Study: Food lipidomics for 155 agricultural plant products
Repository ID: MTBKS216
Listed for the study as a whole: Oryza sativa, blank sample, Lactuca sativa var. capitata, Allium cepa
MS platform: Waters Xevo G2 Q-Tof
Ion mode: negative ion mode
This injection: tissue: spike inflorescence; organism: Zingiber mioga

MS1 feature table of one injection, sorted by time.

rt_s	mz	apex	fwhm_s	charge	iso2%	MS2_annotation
66	335.2227	1.1e4	19	1	-
66	428.2446	2.6e3	17	-	-
68	303.1962	4.6e3	10	-	-
70	178.8420	5.6e3	26	1	45
70	432.2740	3.8e3	18	1	-
70	371.1988	2.3e3	14	-	-
70	219.8457	2.3e3	27	-	-
70	511.0976	1.6e3	17	-	-
70	557.1356	1.5e3	19	-	-
70	304.2034	1.2e3	13	-	-
71	386.2339	7.1e3	22	-	-
71	428.2396	2.3e3	12	-	-
71	158.9762	1.3e3	19	-	-
74	474.2863	2.1e3	8	-	-
74	563.1074	2.1e3	7	-	-
74	465.2610	1.8e3	7	-	-
76	402.2646	2.4e4	8	1	3
76	446.2916	4.4e3	12	-	-
76	176.8431	4.1e3	26	-	-
76	444.2695	2.0e3	14	-	-
76	299.2038	1.5e3	17	-	-
76	221.8414	1.3e3	23	-	-
78	317.2123	6.9e4	8	1	4
78	356.2230	3.3e4	7	1	3
78	311.1678	9.7e3	6	-	-
78	331.1911	9.4e3	7	1	-
78	400.2486	7.7e3	7	-	-
78	399.2309	7.4e3	7	-	-
78	363.2526	6.4e3	8	1	-
78	388.2489	5.9e3	17	1	-
78	416.2786	5.8e3	10	-	-
78	720.4871	2.8e3	10	-	-
78	299.1998	2.4e3	13	1	-
78	508.3068	2.1e3	7	-	-
78	476.3047	1.7e3	9	-	-
78	207.8739	1.3e3	11	-	-
80	377.2335	1.3e4	11	1	-	C22H33O5-
82	431.2612	1.4e3	6	-	-
85	565.1055	1.7e3	3	1	-
86	517.0654	1.2e3	14	-	-
86	462.2643	4.0e3	6	1	25
86	158.9739	1.4e3	4	-	-
87	593.1365	1.4e3	4	-	-
87	332.1934	1.2e3	3	-	-
88	295.2300	1.2e3	4	-	-
90	579.1190	3.3e3	7	1	27
90	416.2809	1.1e4	6	1	7
90	577.1232	3.2e3	7	-	-
90	430.2962	2.1e3	18	-	-
90	559.3161	1.7e3	6	1	-
90	221.8424	1.2e3	15	-	-
91	503.2890	1.3e3	5	-	-
93	325.1822	1.5e3	4	1	-
94	571.2913	1.6e3	5	-	-
94	531.0804	1.4e3	3	-	-
96	370.2384	1.2e4	5	1	-
96	533.0811	1.7e3	7	-	-
97	371.2407	2.0e3	7	-	-
98	503.2941	1.5e3	11	-	-
99	197.8077	2.3e3	28	-	-
99	476.2806	1.7e3	4	1	-
99	464.2793	2.4e3	7	-	-
99	577.1208	1.5e3	7	1	94
99	462.2650	1.2e3	7	-	-
100	416.2800	8.3e3	7	1	-
101	195.8115	2.0e3	18	-	-
102	564.3309	4.2e3	12	-	-
102	331.1908	2.4e3	5	-	-
102	593.1362	2.1e3	5	1	-
102	591.1414	1.9e3	3	-	-
103	430.2959	1.3e4	5	1	5
104	591.1328	2.0e3	3	1	-
104	478.2943	1.9e3	5	1	-
106	464.2828	3.0e3	20	-	-
106	402.2665	1.7e3	3	-	-
106	531.3256	3.0e3	3	1	-
107	195.8119	1.2e3	5	-	-
108	485.2818	2.7e4	5	1	7
108	219.8435	1.2e3	10	-	-
110	465.2833	1.2e3	19	-	-
111	384.2541	1.9e3	6	1	-
115	540.3311	7.5e3	7	-	-	LPC 16:0, C24H50NO7P [M+HCOO]-
115	480.3072	2.0e3	6	-	-
115	507.3050	1.5e3	6	1	-
117	444.3121	3.6e4	5	1	4
117	605.1528	3.3e3	7	1	86
117	889.6320	3.3e3	5	-	-
117	609.1385	1.6e3	6	-	-
117	875.6110	1.4e3	8	1	-
118	430.2956	1.1e4	13	1	-
118	531.3183	1.8e3	7	-	-
118	525.3946	1.7e3	6	-	-
118	609.1544	1.4e3	11	-	-
118	507.3136	1.3e3	7	-	-
120	492.3107	1.0e4	5	1	-
120	653.1513	1.9e3	4	1	46
123	619.1718	3.4e3	3	1	104
123	622.1638	1.3e3	7	-	-
124	623.1700	1.3e3	8	-	-
126	917.6636	3.9e3	5	1	-
